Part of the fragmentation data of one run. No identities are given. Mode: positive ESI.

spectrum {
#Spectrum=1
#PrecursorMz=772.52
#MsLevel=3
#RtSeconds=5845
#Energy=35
754.427(100)
631.601(84)
654.549(31)
613.602(26)
337.433(7)
546.844(6)
507.378(6)
491.597(6)
614.952(5)
604.279(4)
351.246(4)
728.943(3)
492.338(3)
630.946(2)
}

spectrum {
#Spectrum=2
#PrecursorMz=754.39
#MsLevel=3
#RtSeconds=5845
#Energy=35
613.551(100)
736.683(19)
491.345(15)
505.288(5)
394.335(4)
656.428(3)
595.918(3)
476.698(2)
}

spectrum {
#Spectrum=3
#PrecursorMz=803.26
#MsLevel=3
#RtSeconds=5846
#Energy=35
699.343(100)
595.137(33)
583.022(23)
655.293(19)
785.482(17)
759.372(13)
373.261(12)
401.174(11)
741.624(11)
265.266(10)
571.000(9)
697.208(8)
567.596(7)
308.953(7)
477.164(6)
}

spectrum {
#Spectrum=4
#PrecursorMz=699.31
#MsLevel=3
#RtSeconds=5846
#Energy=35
595.315(100)
373.274(44)
463.179(25)
269.177(17)
401.446(16)
447.125(16)
505.158(15)
488.751(13)
523.289(12)
227.252(11)
225.109(9)
356.772(9)
611.444(8)
313.139(8)
655.316(8)
276.999(7)
431.190(7)
338.976(7)
}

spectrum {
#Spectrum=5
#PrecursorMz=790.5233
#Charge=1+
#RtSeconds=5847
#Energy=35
772.463(100)
754.314(88)
654.456(85)
632.395(48)
614.527(22)
771.857(19)
631.449(18)
672.475(17)
613.513(12)
736.714(11)
671.836(9)
491.416(9)
531.523(9)
773.235(8)
655.209(8)
649.395(7)
279.181(3)
517.583(3)
}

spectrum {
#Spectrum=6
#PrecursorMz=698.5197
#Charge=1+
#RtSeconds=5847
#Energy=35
681.647(100)
349.397(71)
264.993(62)
546.520(59)
523.791(48)
654.467(46)
499.072(41)
650.554(38)
443.332(34)
668.172(34)
613.678(33)
385.056(29)
391.433(29)
579.130(29)
373.233(28)
564.159(28)
530.313(27)
501.613(25)
}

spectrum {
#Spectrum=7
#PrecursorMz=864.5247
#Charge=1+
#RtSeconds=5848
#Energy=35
847.213(100)
743.357(64)
803.160(9)
639.319(8)
477.282(6)
520.977(6)
329.152(5)
699.081(5)
759.148(5)
523.145(4)
724.948(3)
401.007(3)
265.156(3)
355.251(3)
353.061(3)
705.974(3)
653.267(2)
829.515(2)
}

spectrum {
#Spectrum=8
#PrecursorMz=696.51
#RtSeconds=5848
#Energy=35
664.423(100)
665.306(78)
678.133(30)
543.615(21)
599.696(19)
611.566(13)
369.204(9)
629.387(9)
545.268(9)
463.662(8)
456.806(8)
515.620(7)
659.701(6)
653.540(6)
503.164(6)
678.802(6)
430.457(6)
603.228(5)
}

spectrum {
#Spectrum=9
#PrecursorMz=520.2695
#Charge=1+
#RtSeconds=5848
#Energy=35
489.182(100)
369.103(13)
383.218(8)
293.103(3)
}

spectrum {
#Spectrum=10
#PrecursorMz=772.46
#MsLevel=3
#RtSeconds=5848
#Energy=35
631.487(100)
754.371(90)
613.347(21)
654.399(18)
736.597(16)
519.559(9)
351.331(8)
491.882(7)
734.168(7)
431.054(7)
337.523(5)
521.763(5)
632.479(4)
592.746(4)
614.211(3)
327.445(2)
729.905(2)
}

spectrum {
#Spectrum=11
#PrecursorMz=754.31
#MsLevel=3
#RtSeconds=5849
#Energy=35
613.474(100)
736.418(15)
491.515(3)
474.492(3)
}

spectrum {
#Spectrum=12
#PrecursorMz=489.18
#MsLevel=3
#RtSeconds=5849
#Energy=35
369.178(100)
383.265(98)
293.086(62)
229.055(28)
265.046(27)
247.128(21)
263.098(14)
207.101(12)
365.267(12)
173.016(9)
215.079(8)
209.115(8)
233.247(7)
202.945(7)
281.163(5)
367.076(5)
169.246(5)
471.097(4)
}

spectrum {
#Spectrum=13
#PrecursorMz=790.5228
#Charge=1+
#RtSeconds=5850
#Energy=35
772.326(100)
754.449(70)
654.503(49)
672.339(26)
632.320(22)
614.454(15)
631.475(14)
736.524(11)
613.499(8)
531.533(7)
773.442(6)
491.376(5)
649.215(3)
}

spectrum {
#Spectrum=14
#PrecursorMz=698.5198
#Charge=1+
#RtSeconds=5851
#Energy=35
664.353(100)
681.401(83)
628.526(60)
587.622(50)
546.008(47)
613.457(42)
539.560(41)
387.423(41)
597.608(37)
569.481(37)
631.998(36)
663.447(36)
595.342(32)
491.910(31)
626.248(31)
630.463(31)
373.380(31)
301.070(27)
}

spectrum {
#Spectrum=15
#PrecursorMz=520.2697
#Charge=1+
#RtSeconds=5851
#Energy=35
489.243(100)
369.093(10)
383.195(5)
293.084(3)
}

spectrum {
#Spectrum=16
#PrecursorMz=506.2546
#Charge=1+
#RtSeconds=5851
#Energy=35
488.987(100)
277.284(37)
471.171(8)
487.431(8)
241.152(7)
475.130(6)
295.328(5)
443.449(4)
369.094(4)
447.509(3)
278.329(3)
270.793(2)
347.353(2)
235.225(2)
}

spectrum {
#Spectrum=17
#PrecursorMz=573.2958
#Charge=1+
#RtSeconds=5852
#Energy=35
489.111(100)
555.354(13)
554.517(6)
369.129(5)
523.513(4)
293.069(4)
519.484(4)
524.451(4)
383.213(3)
401.348(3)
471.571(2)
556.398(2)
}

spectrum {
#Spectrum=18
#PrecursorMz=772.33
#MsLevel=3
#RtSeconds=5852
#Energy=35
754.374(100)
631.485(69)
613.477(23)
729.450(11)
736.830(10)
446.057(10)
515.944(8)
348.350(7)
277.494(7)
351.459(6)
654.389(6)
630.171(3)
}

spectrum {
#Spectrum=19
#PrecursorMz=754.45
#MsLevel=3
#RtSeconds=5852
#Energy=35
613.450(100)
736.687(15)
491.544(15)
465.952(8)
680.006(5)
595.661(5)
296.894(5)
656.486(5)
}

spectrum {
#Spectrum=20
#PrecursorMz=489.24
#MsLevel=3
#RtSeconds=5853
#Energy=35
293.092(100)
383.157(90)
369.191(62)
247.054(45)
229.170(35)
209.204(27)
263.090(23)
232.959(18)
231.252(17)
265.155(14)
185.006(13)
196.942(10)
191.974(9)
225.491(8)
172.811(8)
203.092(7)
191.224(6)
261.427(4)
}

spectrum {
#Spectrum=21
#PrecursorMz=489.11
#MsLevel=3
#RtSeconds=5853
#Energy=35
383.274(100)
229.204(75)
369.210(53)
293.200(41)
225.282(15)
185.087(13)
207.326(12)
162.959(11)
209.398(8)
156.930(7)
191.154(7)
264.900(7)
146.450(6)
166.975(6)
335.346(5)
145.322(4)
247.052(4)
189.213(2)
}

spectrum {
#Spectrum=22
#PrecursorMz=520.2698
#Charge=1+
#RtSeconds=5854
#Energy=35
489.124(100)
369.076(10)
383.159(5)
293.134(4)
}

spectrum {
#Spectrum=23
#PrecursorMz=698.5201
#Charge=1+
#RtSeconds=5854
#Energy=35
545.492(100)
681.811(99)
527.655(65)
646.575(55)
471.657(47)
641.700(46)
491.313(43)
571.521(42)
461.470(40)
507.328(35)
663.481(34)
347.057(31)
628.696(29)
430.471(28)
349.206(28)
511.886(28)
564.651(25)
470.266(25)
}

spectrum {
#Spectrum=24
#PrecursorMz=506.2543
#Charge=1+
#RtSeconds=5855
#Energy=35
489.198(100)
277.282(36)
488.494(23)
487.388(8)
278.249(8)
295.086(6)
368.797(3)
460.204(3)
471.166(2)
221.012(2)
179.899(2)
377.960(2)
432.381(2)
450.084(2)
470.008(2)
241.192(2)
}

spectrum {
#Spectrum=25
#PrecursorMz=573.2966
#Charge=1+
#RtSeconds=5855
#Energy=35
489.155(100)
555.383(10)
488.507(6)
369.185(6)
383.151(4)
556.576(3)
522.991(3)
}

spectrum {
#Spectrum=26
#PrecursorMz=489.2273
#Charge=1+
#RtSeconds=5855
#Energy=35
383.273(100)
369.126(77)
293.091(51)
471.543(38)
265.096(24)
430.425(23)
209.101(22)
461.039(20)
229.121(18)
246.845(10)
200.953(9)
207.085(9)
203.142(8)
431.178(8)
422.207(8)
232.218(8)
439.001(7)
327.234(7)
}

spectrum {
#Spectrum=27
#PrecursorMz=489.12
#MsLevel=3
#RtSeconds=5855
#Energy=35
383.243(100)
369.182(50)
293.117(45)
229.045(25)
265.113(14)
247.167(13)
209.178(11)
233.028(10)
207.099(9)
263.155(5)
202.851(5)
365.050(4)
335.448(3)
249.384(3)
189.085(3)
173.183(3)
214.931(3)
195.049(2)
}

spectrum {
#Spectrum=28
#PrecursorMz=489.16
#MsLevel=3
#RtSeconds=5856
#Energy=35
383.167(100)
369.250(86)
293.139(55)
229.027(43)
207.164(20)
185.209(19)
247.160(17)
263.076(15)
192.455(15)
265.170(11)
173.188(10)
167.094(10)
169.058(9)
209.021(8)
170.003(8)
142.051(7)
471.812(7)
349.255(6)
}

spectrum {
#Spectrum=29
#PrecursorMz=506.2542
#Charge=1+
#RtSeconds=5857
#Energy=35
489.103(100)
277.178(5)
296.243(3)
}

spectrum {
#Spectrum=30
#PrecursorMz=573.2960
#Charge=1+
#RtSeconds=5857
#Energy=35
489.103(100)
555.495(8)
369.064(4)
554.749(3)
537.341(3)
249.204(2)
}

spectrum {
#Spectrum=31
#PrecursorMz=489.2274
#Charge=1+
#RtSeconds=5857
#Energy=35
383.220(100)
293.134(56)
369.184(53)
247.063(21)
471.736(15)
207.145(14)
265.075(14)
229.142(14)
470.927(13)
185.071(11)
209.148(10)
262.998(7)
367.131(6)
439.108(5)
233.011(5)
143.035(5)
215.097(4)
187.206(4)
}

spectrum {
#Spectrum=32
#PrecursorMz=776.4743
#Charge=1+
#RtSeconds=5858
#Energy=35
655.336(100)
759.360(99)
373.354(9)
758.707(7)
460.969(6)
520.905(4)
301.153(4)
621.234(4)
744.965(4)
277.139(3)
329.321(3)
309.065(3)
551.210(3)
633.796(3)
715.235(3)
255.062(2)
687.251(2)
}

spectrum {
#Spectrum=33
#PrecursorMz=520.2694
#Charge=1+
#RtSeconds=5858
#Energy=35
490.121(100)
370.116(8)
369.072(4)
384.234(4)
293.059(2)
485.456(2)
}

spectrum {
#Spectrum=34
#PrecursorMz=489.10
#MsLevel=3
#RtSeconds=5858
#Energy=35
383.100(100)
228.975(85)
292.952(65)
369.145(61)
209.070(31)
215.253(31)
207.392(27)
365.211(21)
146.803(18)
426.831(14)
256.291(13)
179.139(13)
156.568(12)
267.090(11)
140.721(11)
245.173(9)
348.324(8)
155.113(7)
}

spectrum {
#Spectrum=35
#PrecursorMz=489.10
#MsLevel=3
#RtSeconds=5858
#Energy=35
383.255(100)
228.880(29)
293.154(23)
247.045(19)
369.249(12)
206.905(12)
263.019(11)
264.876(9)
215.070(6)
155.229(5)
368.492(5)
233.143(4)
305.523(3)
157.233(3)
170.065(2)
365.009(2)
}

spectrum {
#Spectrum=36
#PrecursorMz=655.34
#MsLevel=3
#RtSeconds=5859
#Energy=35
551.210(100)
373.346(17)
507.141(17)
295.060(8)
251.175(7)
275.134(7)
517.140(5)
567.430(5)
419.312(5)
459.632(4)
339.456(4)
417.042(4)
533.223(3)
463.368(3)
357.032(3)
225.254(3)
353.083(2)
549.497(2)
}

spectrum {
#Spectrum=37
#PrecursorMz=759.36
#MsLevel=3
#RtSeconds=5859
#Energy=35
655.336(100)
329.229(14)
715.296(8)
373.095(6)
653.069(6)
330.888(5)
477.152(4)
416.915(4)
567.208(3)
523.399(3)
326.281(3)
548.943(3)
461.055(3)
654.700(3)
551.668(3)
447.348(2)
522.675(2)
}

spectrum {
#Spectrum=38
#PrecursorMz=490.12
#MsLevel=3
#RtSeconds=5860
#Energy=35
384.226(100)
294.158(93)
370.212(74)
230.016(73)
229.065(54)
247.260(53)
383.358(47)
293.271(45)
195.025(38)
232.016(36)
369.107(25)
231.239(21)
281.242(21)
266.279(20)
263.187(19)
209.436(18)
190.931(16)
170.344(15)
}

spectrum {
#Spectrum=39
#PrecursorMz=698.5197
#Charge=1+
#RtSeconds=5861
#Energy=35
545.288(100)
667.495(64)
680.062(50)
627.234(44)
680.934(39)
645.068(39)
585.541(27)
663.821(27)
317.378(23)
385.434(22)
666.314(21)
411.303(21)
645.902(21)
613.325(20)
545.902(20)
631.710(20)
352.430(18)
389.973(16)
}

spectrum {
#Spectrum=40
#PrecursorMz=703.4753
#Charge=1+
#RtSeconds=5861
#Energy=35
409.420(100)
685.299(75)
603.525(63)
317.264(58)
373.276(42)
589.521(41)
353.329(38)
391.281(36)
335.358(36)
545.557(27)
686.496(26)
602.921(12)
604.552(11)
354.340(9)
616.619(8)
590.549(8)
546.307(5)
342.999(5)
}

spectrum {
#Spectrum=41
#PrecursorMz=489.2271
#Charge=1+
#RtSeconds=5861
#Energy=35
383.222(100)
293.069(55)
369.320(44)
229.029(18)
247.134(17)
265.172(15)
207.110(13)
209.253(10)
232.944(9)
471.179(8)
156.957(6)
263.092(6)
184.976(5)
202.849(4)
379.390(4)
215.091(4)
471.849(3)
367.097(3)
}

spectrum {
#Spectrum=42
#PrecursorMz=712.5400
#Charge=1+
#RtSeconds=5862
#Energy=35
545.449(100)
645.307(37)
627.517(35)
505.423(29)
521.465(12)
663.281(9)
563.268(7)
644.343(6)
351.256(5)
527.581(4)
693.727(4)
523.095(4)
608.821(4)
676.952(4)
609.668(4)
529.452(3)
519.451(3)
492.426(3)
}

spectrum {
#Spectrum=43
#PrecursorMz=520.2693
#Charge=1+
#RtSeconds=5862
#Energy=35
490.192(100)
489.119(15)
368.990(4)
293.021(3)
370.025(3)
}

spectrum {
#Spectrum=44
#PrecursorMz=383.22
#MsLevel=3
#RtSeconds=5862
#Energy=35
229.077(100)
118.933(37)
317.500(24)
246.956(14)
201.144(9)
262.891(2)
}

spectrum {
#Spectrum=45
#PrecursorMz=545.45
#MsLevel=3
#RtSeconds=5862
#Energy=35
277.239(100)
527.374(41)
251.140(36)
295.346(23)
453.539(20)
471.458(13)
173.185(10)
457.120(9)
509.373(8)
185.124(8)
431.294(7)
353.381(7)
285.227(7)
425.516(6)
171.014(6)
211.026(6)
515.149(5)
445.451(5)
}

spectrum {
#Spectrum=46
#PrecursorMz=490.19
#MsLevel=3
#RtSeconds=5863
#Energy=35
384.231(100)
383.227(76)
370.253(68)
293.013(57)
369.155(34)
294.082(28)
229.133(24)
138.275(23)
247.429(20)
265.014(18)
233.432(15)
230.205(14)
172.809(11)
160.051(11)
263.194(9)
264.002(9)
232.641(8)
365.244(7)
}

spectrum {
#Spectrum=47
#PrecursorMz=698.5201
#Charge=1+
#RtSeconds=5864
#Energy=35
545.486(100)
680.645(28)
563.388(25)
599.686(23)
681.628(19)
666.430(16)
645.131(13)
613.766(12)
648.148(12)
595.334(11)
662.760(11)
539.392(9)
557.508(9)
679.505(9)
544.554(9)
389.666(8)
627.481(8)
609.302(8)
}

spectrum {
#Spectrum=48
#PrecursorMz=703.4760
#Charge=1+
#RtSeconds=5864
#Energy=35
685.415(100)
603.480(75)
409.283(58)
335.255(52)
317.344(47)
391.296(43)
373.287(41)
545.356(37)
353.350(35)
589.223(32)
604.488(25)
686.487(16)
590.553(13)
546.604(9)
577.313(7)
309.215(7)
589.833(5)
667.559(5)
}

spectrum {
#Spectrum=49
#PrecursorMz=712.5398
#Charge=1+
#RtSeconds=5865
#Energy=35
545.383(100)
645.565(36)
627.582(23)
505.269(18)
527.509(12)
644.712(11)
351.310(8)
663.266(8)
563.457(7)
521.474(7)
523.268(5)
609.555(5)
367.377(5)
531.369(4)
694.489(4)
626.523(4)
641.580(3)
659.375(3)
}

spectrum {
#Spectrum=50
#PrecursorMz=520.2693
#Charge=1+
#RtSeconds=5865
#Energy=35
490.192(100)
489.170(43)
370.134(6)
369.156(5)
384.033(3)
383.043(2)
293.065(2)
}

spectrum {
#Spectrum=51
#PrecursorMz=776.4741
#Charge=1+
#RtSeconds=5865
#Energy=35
759.194(100)
655.386(57)
551.150(8)
654.733(3)
521.321(3)
611.204(2)
}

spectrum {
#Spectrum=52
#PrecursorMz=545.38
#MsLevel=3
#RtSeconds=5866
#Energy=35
277.274(100)
527.490(53)
431.391(27)
471.438(21)
435.228(15)
259.234(13)
501.484(9)
429.534(9)
192.876(8)
453.446(8)
232.831(8)
257.225(7)
235.287(7)
351.318(7)
295.565(7)
230.926(6)
185.025(6)
161.165(5)
}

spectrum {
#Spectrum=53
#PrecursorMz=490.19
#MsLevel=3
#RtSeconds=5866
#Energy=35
384.192(100)
293.161(84)
383.328(79)
370.197(62)
294.231(61)
228.904(53)
184.973(33)
265.228(31)
246.939(20)
230.031(18)
368.081(17)
187.224(14)
369.198(14)
210.129(11)
202.923(10)
156.990(10)
209.170(9)
266.204(8)
}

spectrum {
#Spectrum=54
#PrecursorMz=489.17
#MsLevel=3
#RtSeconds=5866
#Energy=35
383.050(100)
293.086(98)
369.127(69)
478.531(24)
152.931(17)
217.063(12)
202.952(12)
173.186(10)
229.286(9)
367.445(8)
246.951(8)
156.912(4)
}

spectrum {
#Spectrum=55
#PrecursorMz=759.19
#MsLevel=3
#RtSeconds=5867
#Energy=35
655.304(100)
551.229(27)
327.269(14)
549.472(12)
740.567(8)
509.430(7)
611.407(6)
329.320(5)
519.083(5)
637.046(5)
715.486(4)
353.370(3)
653.097(3)
}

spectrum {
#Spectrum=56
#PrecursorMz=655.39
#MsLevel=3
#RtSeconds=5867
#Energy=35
551.319(100)
611.336(28)
269.141(19)
637.097(16)
548.968(15)
373.351(12)
251.393(10)
352.835(10)
459.195(9)
419.404(8)
550.331(7)
359.069(7)
312.770(5)
264.990(3)
506.806(2)
}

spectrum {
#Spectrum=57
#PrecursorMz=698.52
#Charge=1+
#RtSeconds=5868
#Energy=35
545.482(100)
645.503(45)
563.387(40)
666.265(35)
679.484(19)
663.002(18)
527.490(17)
544.392(16)
663.818(15)
419.261(14)
319.941(12)
680.935(12)
616.472(10)
609.372(10)
613.566(10)
651.998(10)
584.049(9)
601.513(9)
}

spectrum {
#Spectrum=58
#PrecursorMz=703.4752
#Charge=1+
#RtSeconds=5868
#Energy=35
685.370(100)
603.514(86)
409.370(73)
335.325(63)
391.376(55)
353.303(43)
317.222(43)
545.501(42)
589.473(41)
373.379(30)
604.652(28)
686.457(27)
602.911(10)
503.351(9)
546.533(9)
463.241(8)
354.418(7)
590.659(7)
}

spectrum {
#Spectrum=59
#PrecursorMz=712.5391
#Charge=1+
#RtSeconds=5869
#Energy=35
545.500(100)
627.390(39)
505.436(30)
645.412(19)
527.416(9)
351.354(8)
523.095(7)
521.410(6)
563.355(4)
663.442(4)
562.575(3)
464.520(3)
677.245(3)
227.100(3)
609.024(3)
269.180(3)
439.295(2)
644.548(2)
}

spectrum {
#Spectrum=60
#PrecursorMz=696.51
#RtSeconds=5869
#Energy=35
665.389(100)
664.371(44)
678.598(31)
545.245(22)
608.437(21)
463.275(21)
661.239(14)
445.490(12)
643.337(11)
435.738(9)
609.481(8)
426.464(8)
639.537(7)
589.662(7)
543.341(7)
257.223(7)
449.432(7)
525.320(6)
}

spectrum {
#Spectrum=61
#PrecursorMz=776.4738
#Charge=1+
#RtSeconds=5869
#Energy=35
759.337(100)
655.289(64)
758.731(8)
551.261(8)
567.166(4)
329.268(4)
520.970(3)
477.207(3)
611.346(3)
252.852(2)
}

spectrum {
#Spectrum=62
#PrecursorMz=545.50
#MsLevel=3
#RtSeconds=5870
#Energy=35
527.549(100)
277.237(95)
453.353(43)
421.280(36)
435.358(32)
417.605(28)
241.283(18)
295.183(18)
509.501(17)
341.383(14)
259.224(14)
425.662(12)
303.269(11)
209.326(10)
471.391(9)
359.724(8)
301.513(8)
373.435(7)
}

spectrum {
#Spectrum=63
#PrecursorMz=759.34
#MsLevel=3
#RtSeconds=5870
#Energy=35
655.287(100)
551.362(13)
403.112(7)
479.019(6)
694.384(6)
477.297(5)
355.376(4)
251.229(4)
523.033(4)
339.009(3)
611.009(3)
401.069(2)
671.204(2)
593.487(2)
329.082(2)
}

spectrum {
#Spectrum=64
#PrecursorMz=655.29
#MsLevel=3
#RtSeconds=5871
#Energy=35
551.196(100)
373.313(60)
313.115(22)
295.410(21)
419.595(20)
403.136(5)
339.252(5)
507.102(5)
560.006(4)
401.535(3)
}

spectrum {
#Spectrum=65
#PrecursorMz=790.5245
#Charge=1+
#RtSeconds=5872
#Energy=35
772.385(100)
754.397(78)
654.429(64)
672.288(43)
632.295(24)
614.386(14)
736.473(13)
631.583(12)
613.518(11)
655.398(9)
531.510(8)
649.473(3)
490.920(3)
373.340(3)
477.103(3)
759.163(2)
}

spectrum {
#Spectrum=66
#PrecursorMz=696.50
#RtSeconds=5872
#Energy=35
665.394(100)
664.445(57)
661.041(19)
503.398(17)
643.395(16)
661.722(10)
608.286(9)
678.450(8)
566.327(7)
594.246(7)
603.633(7)
545.536(6)
271.285(6)
625.695(6)
607.403(6)
367.455(6)
614.367(5)
629.682(5)
}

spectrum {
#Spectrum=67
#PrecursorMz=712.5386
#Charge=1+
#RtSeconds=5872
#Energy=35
545.391(100)
546.402(65)
627.490(29)
646.476(26)
645.507(24)
628.481(18)
527.360(18)
521.443(14)
505.307(14)
562.934(11)
351.307(9)
506.454(7)
227.084(6)
528.489(5)
228.071(5)
564.544(5)
563.599(5)
523.409(5)
}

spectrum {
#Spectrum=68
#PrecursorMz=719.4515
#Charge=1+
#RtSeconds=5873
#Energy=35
700.540(100)
701.433(58)
545.631(39)
620.327(35)
683.116(30)
577.616(28)
619.462(27)
423.307(21)
374.181(19)
593.448(18)
601.706(18)
391.409(16)
575.085(16)
533.971(15)
407.293(15)
578.592(14)
335.388(13)
565.919(13)
}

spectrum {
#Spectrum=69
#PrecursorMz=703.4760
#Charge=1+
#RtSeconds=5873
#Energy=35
603.528(100)
409.309(81)
391.359(73)
335.321(73)
317.280(61)
545.364(58)
589.514(53)
604.513(52)
353.330(39)
686.535(35)
685.408(31)
336.232(19)
590.679(17)
373.363(16)
354.383(16)
410.359(14)
318.258(10)
605.566(9)
}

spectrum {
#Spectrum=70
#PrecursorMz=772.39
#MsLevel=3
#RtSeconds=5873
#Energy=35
631.574(100)
754.591(75)
413.494(9)
736.884(9)
613.331(8)
491.423(7)
351.300(7)
295.292(6)
736.266(5)
547.521(5)
729.388(4)
516.940(3)
564.577(3)
699.931(3)
711.322(3)
654.601(2)
492.344(2)
}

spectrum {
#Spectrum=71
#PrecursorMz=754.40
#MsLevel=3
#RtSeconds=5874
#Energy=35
613.571(100)
630.237(9)
492.344(4)
640.292(4)
505.305(4)
}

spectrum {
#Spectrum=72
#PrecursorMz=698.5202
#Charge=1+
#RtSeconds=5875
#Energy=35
546.528(100)
681.648(98)
663.529(75)
333.139(60)
358.092(56)
564.015(54)
613.693(54)
597.202(51)
531.294(47)
543.372(47)
415.311(43)
682.348(38)
408.182(35)
655.573(33)
585.500(32)
575.185(30)
373.339(29)
671.561(29)
}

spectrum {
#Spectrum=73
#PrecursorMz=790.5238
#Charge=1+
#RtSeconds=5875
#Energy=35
772.398(100)
754.409(85)
654.453(70)
672.307(37)
632.375(18)
631.539(16)
614.399(15)
736.496(12)
613.448(9)
491.505(9)
773.469(7)
531.451(5)
655.411(4)
649.548(4)
551.018(3)
648.885(3)
759.566(2)
}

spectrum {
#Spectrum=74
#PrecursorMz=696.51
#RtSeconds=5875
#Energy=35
665.488(100)
664.380(97)
678.346(41)
679.254(34)
561.482(31)
661.377(30)
463.447(21)
271.186(20)
543.498(17)
660.075(14)
643.624(14)
625.835(13)
612.356(13)
480.395(10)
449.504(10)
611.465(9)
423.204(8)
627.360(8)
}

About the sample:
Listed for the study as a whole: food metagenome, blank sample
MS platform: LTQ-FT (Thermo Fisher Scientific)
Run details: food: Tofu; organism: food metagenome
Project: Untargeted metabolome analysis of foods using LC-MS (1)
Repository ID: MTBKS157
